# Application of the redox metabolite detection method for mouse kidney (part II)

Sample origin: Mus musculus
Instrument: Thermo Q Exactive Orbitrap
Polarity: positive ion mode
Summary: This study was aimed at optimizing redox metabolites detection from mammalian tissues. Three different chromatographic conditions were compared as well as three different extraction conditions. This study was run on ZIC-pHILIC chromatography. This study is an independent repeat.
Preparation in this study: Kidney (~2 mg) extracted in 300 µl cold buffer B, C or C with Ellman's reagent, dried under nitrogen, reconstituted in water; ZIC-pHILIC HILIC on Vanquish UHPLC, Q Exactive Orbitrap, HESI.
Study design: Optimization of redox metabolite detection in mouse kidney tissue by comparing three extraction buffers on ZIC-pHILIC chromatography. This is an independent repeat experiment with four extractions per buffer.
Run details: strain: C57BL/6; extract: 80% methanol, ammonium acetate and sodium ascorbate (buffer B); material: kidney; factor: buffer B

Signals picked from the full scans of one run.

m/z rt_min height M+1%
350.192 8.24 1.2e5 -
464.373 8.24 1.2e5 -
240.036 8.24 1.1e5 -
297.106 8.24 1.1e5 -
186.149 8.24 1.1e5 -
282.118 8.24 9.3e4 -
139.018 8.24 8.8e4 -
273.253 8.24 6.5e4 -
305.134 8.26 2.6e5 -
203.015 8.26 2.4e5 -
396.120 8.26 2.3e5 -
347.181 8.26 2.0e5 -
336.164 8.26 1.9e5 -
300.165 8.26 1.7e5 -
293.063 8.26 1.2e5 -
365.089 8.26 1.1e5 -
252.159 8.26 8.0e4 -
369.428 8.26 7.2e4 -
327.116 8.26 7.1e4 -
374.138 8.29 8.9e5 17
228.144 8.29 1.0e5 -
171.100 8.29 9.0e4 -
361.172 8.31 3.3e5 -
201.016 8.31 2.7e5 -
270.119 8.31 1.4e5 -
277.089 8.34 5.4e5 10
332.075 8.34 1.9e5 -
364.186 8.34 1.1e5 -
165.076 8.34 9.0e4 -
188.092 8.34 8.6e4 -
205.060 8.34 8.5e4 -
372.084 8.34 8.1e4 -
222.998 8.34 7.9e4 -
100.076 8.36 4.1e5 -
183.086 8.36 3.2e5 -
221.042 8.36 2.9e5 -
309.042 8.36 2.4e5 -
384.150 8.36 2.1e5 -
192.087 8.36 1.6e5 -
332.118 8.36 1.1e5 -
129.055 8.36 7.9e4 -
222.097 8.36 7.3e4 -
236.113 8.36 6.8e4 -
291.155 8.38 8.6e5 13
322.106 8.38 8.3e5 12
144.982 8.38 7.9e5 -
290.134 8.38 7.7e5 13
146.980 8.38 3.6e5 -
243.145 8.38 3.1e5 -
158.154 8.38 2.8e5 -
87.044 8.38 2.3e5 -
422.106 8.38 1.8e5 -
218.102 8.38 1.7e5 -
350.102 8.38 1.5e5 -
429.208 8.38 1.4e5 -
234.108 8.38 1.2e5 -
304.086 8.38 1.2e5 -
448.363 8.38 1.0e5 -
308.045 8.38 8.5e4 -
546.555 8.38 6.9e4 -
362.102 8.38 6.8e4 -
311.124 8.38 6.8e4 -
334.098 8.38 6.8e4 -
312.116 8.41 2.0e5 -
313.151 8.41 1.4e5 -
160.043 8.41 8.2e4 -
313.136 8.41 6.5e4 -
128.953 8.43 2.3e5 -
314.084 8.43 7.6e4 -
389.239 8.46 4.0e5 19
233.063 8.46 3.9e5 -
378.151 8.46 3.0e5 16
261.181 8.46 1.8e5 -
400.133 8.46 1.6e5 -
265.127 8.46 1.5e5 -
357.213 8.46 1.3e5 -
246.097 8.46 1.3e5 -
545.888 8.46 1.2e5 92
229.129 8.46 1.2e5 -
288.155 8.46 1.2e5 -
117.066 8.46 1.1e5 -
219.097 8.46 1.1e5 -
129.139 8.46 9.2e4 -
378.212 8.46 8.2e4 -
281.062 8.46 7.9e4 -
263.111 8.48 5.5e5 10
308.121 8.48 5.2e5 11
212.102 8.48 2.6e5 -
241.116 8.48 1.6e5 -
285.093 8.48 1.2e5 -
180.978 8.48 1.2e5 -
383.191 8.48 1.0e5 -
147.168 8.48 9.6e4 -
263.160 8.48 9.4e4 -
352.117 8.48 9.1e4 -
258.118 8.48 7.4e4 -
188.103 8.48 7.4e4 -
203.223 8.48 7.4e4 -
279.085 8.48 7.0e4 -
222.085 8.51 1.7e5 -
414.140 8.51 1.6e5 -
178.071 8.51 1.4e5 -
226.128 8.51 1.3e5 -
230.113 8.51 8.3e4 -
361.208 8.53 4.3e5 23
250.051 8.56 4.7e5 -
370.172 8.56 4.1e5 -
185.590 8.56 3.2e5 28
141.999 8.56 2.5e5 -
242.126 8.56 2.2e5 -
274.092 8.56 2.0e5 -
214.032 8.56 1.6e5 -
275.135 8.56 1.1e5 -
364.148 8.56 9.4e4 -
164.029 8.56 8.5e4 -
521.381 8.56 8.2e4 -
283.127 8.56 8.1e4 -
115.964 8.56 8.0e4 -
103.956 8.56 7.7e4 -
452.217 8.56 7.6e4 -
123.988 8.56 6.8e4 -
493.350 8.56 6.6e4 -
227.100 8.58 1.0e6 9
187.108 8.58 8.6e5 13
244.129 8.58 5.3e5 -
299.135 8.58 4.3e5 -
320.170 8.58 3.7e5 -
454.192 8.58 3.1e5 -
148.060 8.58 2.2e5 -
241.030 8.58 2.1e5 -
232.043 8.58 2.0e5 -
289.175 8.58 2.0e5 -
146.081 8.58 1.9e5 -
239.114 8.58 1.9e5 -
385.004 8.58 1.5e5 -
292.102 8.58 1.4e5 -
202.068 8.58 1.3e5 -
130.123 8.58 1.2e5 -
203.063 8.58 1.2e5 -
241.119 8.58 9.5e4 -
261.095 8.58 9.4e4 -
330.102 8.58 9.3e4 -
324.095 8.58 7.9e4 -
193.095 8.58 7.6e4 -
384.213 8.58 7.2e4 -
213.084 8.61 1.1e6 -
275.160 8.61 6.0e5 -
310.113 8.61 5.8e5 16
297.142 8.61 2.7e5 -
229.058 8.61 2.4e5 -
243.074 8.61 2.3e5 -
233.149 8.61 2.2e5 -
260.160 8.61 1.6e5 -
216.066 8.61 7.7e4 -
397.132 8.63 5.1e5 -
349.118 8.63 4.2e5 -
538.176 8.63 2.5e5 -
148.043 8.63 2.5e5 -
244.079 8.63 2.3e5 -
279.047 8.63 1.9e5 -
399.080 8.63 1.5e5 -
173.092 8.63 1.4e5 -
298.100 8.63 1.3e5 -
161.092 8.63 1.2e5 -
301.150 8.63 1.0e5 -
221.111 8.63 1.0e5 -
296.160 8.63 9.9e4 -
346.124 8.63 9.3e4 -
315.166 8.63 8.9e4 -
142.047 8.63 8.5e4 -
250.086 8.63 8.3e4 -
146.165 8.66 1.1e6 -
162.076 8.66 7.7e5 -
303.155 8.66 6.1e5 -
272.124 8.66 3.7e5 -
156.083 8.66 3.5e5 -
332.095 8.66 3.4e5 -
177.069 8.66 3.0e5 -
323.000 8.66 2.5e5 -
174.076 8.66 2.3e5 -
822.686 8.66 2.0e5 -
276.119 8.66 1.9e5 -
281.030 8.66 1.8e5 -
128.070 8.66 1.7e5 -
221.063 8.66 1.5e5 -
123.040 8.66 1.5e5 -
195.102 8.66 1.3e5 -
211.057 8.66 1.3e5 -
290.171 8.66 1.3e5 -
252.108 8.66 1.2e5 -
415.076 8.66 1.2e5 -
368.182 8.66 1.1e5 -
319.150 8.66 1.1e5 -
233.042 8.66 9.8e4 -
469.079 8.66 9.8e4 -
403.014 8.66 9.7e4 -
330.008 8.66 9.3e4 -
208.064 8.66 8.4e4 -
387.088 8.66 7.4e4 -
320.145 8.68 7.3e5 14
338.182 8.68 7.2e5 20
74.060 8.68 6.9e5 -
386.146 8.68 6.7e5 -
390.105 8.68 6.6e5 -
302.071 8.68 6.4e5 -
252.144 8.68 5.9e5 -
247.140 8.68 4.6e5 -
176.092 8.68 4.3e5 -
219.047 8.68 4.0e5 -
306.030 8.68 3.7e5 -
495.076 8.68 3.3e5 -
327.166 8.68 2.7e5 -
342.127 8.68 2.5e5 -
259.573 8.68 1.8e5 -
406.079 8.68 1.7e5 -
414.178 8.68 1.7e5 -
379.121 8.68 1.4e5 -
494.079 8.68 1.4e5 -
389.104 8.68 1.3e5 -
358.126 8.68 1.2e5 -
328.011 8.68 1.2e5 -
341.182 8.68 9.7e4 -
249.144 8.68 9.2e4 -
234.097 8.68 8.0e4 -
332.163 8.71 7.6e5 -
407.076 8.71 6.1e5 17
335.095 8.71 2.6e5 -
188.176 8.71 2.5e5 -
255.134 8.71 2.4e5 -
194.033 8.71 2.1e5 -
187.070 8.71 1.8e5 -
290.075 8.71 1.7e5 -
274.187 8.71 1.1e5 -
398.059 8.71 8.7e4 -
463.147 8.71 7.4e4 -
102.055 8.73 1.1e6 -
290.134 8.73 6.7e5 -
118.079 8.73 3.6e5 -
326.132 8.73 3.2e5 -
145.049 8.73 3.2e5 -
731.165 8.73 2.6e5 -
318.129 8.73 2.5e5 -
89.107 8.73 2.5e5 -
301.074 8.73 2.3e5 -
127.039 8.73 2.1e5 -
125.071 8.73 2.1e5 -
82.052 8.73 1.8e5 -
216.087 8.73 1.7e5 -
305.153 8.73 1.6e5 -
164.091 8.73 1.6e5 -
364.198 8.73 1.4e5 -
237.196 8.73 1.4e5 -
342.166 8.73 1.4e5 -
442.575 8.73 1.3e5 -
283.101 8.73 1.3e5 -
488.178 8.73 1.3e5 -
300.166 8.73 1.3e5 -
399.250 8.73 1.1e5 -
267.134 8.73 1.1e5 -
322.004 8.73 1.1e5 -
225.123 8.73 9.2e4 -
308.091 8.73 8.8e4 -
157.074 8.76 1.1e6 -
125.076 8.76 7.2e5 -
276.191 8.76 6.2e5 -
253.023 8.76 4.5e5 -
318.025 8.76 3.6e5 -
710.096 8.76 2.9e5 -
359.156 8.76 2.8e5 -
74.014 8.76 2.8e5 -
164.084 8.76 2.6e5 -
277.139 8.76 2.6e5 -
212.112 8.76 2.1e5 -
74.013 8.76 2.1e5 -
369.061 8.76 2.0e5 -
726.098 8.76 1.1e5 -
156.070 8.78 5.7e5 -
268.051 8.78 4.6e5 -
113.107 8.78 3.7e5 -
242.113 8.78 2.9e5 -
822.434 8.78 2.9e5 -
265.085 8.78 2.2e5 -
385.150 8.78 2.0e5 -
284.079 8.78 1.9e5 -
154.059 8.80 5.4e5 -
425.239 8.80 4.1e5 -
198.124 8.80 3.8e5 -
374.149 8.80 3.1e5 -
97.991 8.80 3.1e5 -
228.098 8.80 2.6e5 -
822.561 8.80 2.5e5 -
468.141 8.83 7.5e5 -
115.050 8.83 5.5e5 -
86.060 8.83 4.5e5 -
367.066 8.85 6.6e5 -
72.055 8.85 5.5e5 -
102.128 8.85 3.4e5 -
98.984 8.88 9.4e5 -
161.096 8.88 7.2e5 -
139.123 8.88 4.1e5 -
71.072 8.90 1.0e6 -
159.117 8.90 3.9e5 -
405.106 8.95 6.8e5 -
87.079 8.95 5.6e5 -
132.035 8.97 1.0e6 -
91.058 8.97 8.2e5 -
257.546 9.02 5.5e5 -
91.769 9.02 5.0e5 -
495.067 9.02 4.9e5 -
119.085 9.05 7.3e5 -
473.085 9.07 7.8e5 -
166.062 9.09 8.2e5 -
848.126 9.09 7.6e5 -
97.028 9.09 7.4e5 -
98.982 9.09 5.3e5 -
363.086 9.12 7.9e5 -
613.159 9.12 5.5e5 -
503.062 9.14 9.5e5 -
426.047 9.14 8.5e5 -
398.033 9.17 8.4e5 -
645.099 9.17 4.0e5 -
520.084 9.22 8.0e5 -
582.591 9.22 8.0e5 -
773.076 9.22 5.3e5 -
120.065 9.22 3.6e5 -
345.078 9.24 8.7e5 -
465.106 9.24 8.6e5 33
235.042 9.24 6.6e5 -
522.120 9.24 2.8e5 -
395.069 9.26 8.9e5 -
258.224 9.26 7.8e5 -
485.071 9.26 4.0e5 -
131.047 9.26 3.8e5 -
914.145 9.29 9.3e5 -
428.036 9.29 6.3e5 -
420.332 9.29 5.3e5 -
289.139 9.29 2.7e5 -
336.119 9.29 2.5e5 -
172.152 9.29 1.3e5 -
101.071 9.31 9.4e5 -
73.902 9.31 5.3e5 -
177.123 9.31 4.8e5 -
143.118 9.31 3.3e5 -
378.116 9.31 3.0e5 -
307.150 9.31 2.9e5 -
313.143 9.31 1.7e5 -
210.089 9.31 1.7e5 -
190.071 9.34 9.2e5 -
524.057 9.34 6.2e5 -
124.058 9.34 5.3e5 -
811.113 9.34 3.9e5 -
384.548 9.34 3.7e5 -
478.107 9.34 2.7e5 -
379.238 9.34 2.7e5 -
460.194 9.34 2.1e5 -
172.116 9.34 1.6e5 -
189.087 9.34 1.4e5 -
116.034 9.34 1.3e5 -
147.070 9.36 8.9e5 -
686.098 9.36 7.7e5 -
130.045 9.36 4.5e5 -
149.023 9.36 3.1e5 -
332.331 9.36 3.0e5 -
320.052 9.36 2.8e5 -
345.560 9.36 2.5e5 -
290.080 9.36 2.5e5 -
172.060 9.36 2.1e5 -
421.335 9.36 1.9e5 -
244.165 9.36 1.9e5 -
800.121 9.36 1.4e5 -
128.107 9.36 1.3e5 -
127.086 9.36 1.3e5 -
130.159 9.39 6.0e5 -
169.058 9.39 5.9e5 -
225.123 9.39 5.1e5 -
301.114 9.39 3.9e5 -
349.117 9.39 2.5e5 -
200.164 9.39 1.5e5 -
888.646 9.39 1.5e5 -
169.986 9.39 1.3e5 -
327.067 9.39 1.3e5 -
122.027 9.39 1.3e5 -
173.092 9.41 5.8e5 -
277.139 9.41 5.8e5 -
291.155 9.41 4.6e5 -
267.097 9.41 3.4e5 -
276.155 9.41 3.1e5 -
242.113 9.41 2.1e5 -
433.106 9.41 1.8e5 -
389.203 9.41 1.6e5 -
202.071 9.41 1.4e5 -
151.096 9.41 1.1e5 -
287.207 9.41 9.8e4 -
246.062 9.41 9.7e4 -
128.071 9.41 8.6e4 -
170.092 9.43 9.8e5 10
186.087 9.43 7.1e5 -
272.171 9.43 3.9e5 -
337.143 9.43 3.4e5 -
221.113 9.43 3.0e5 -
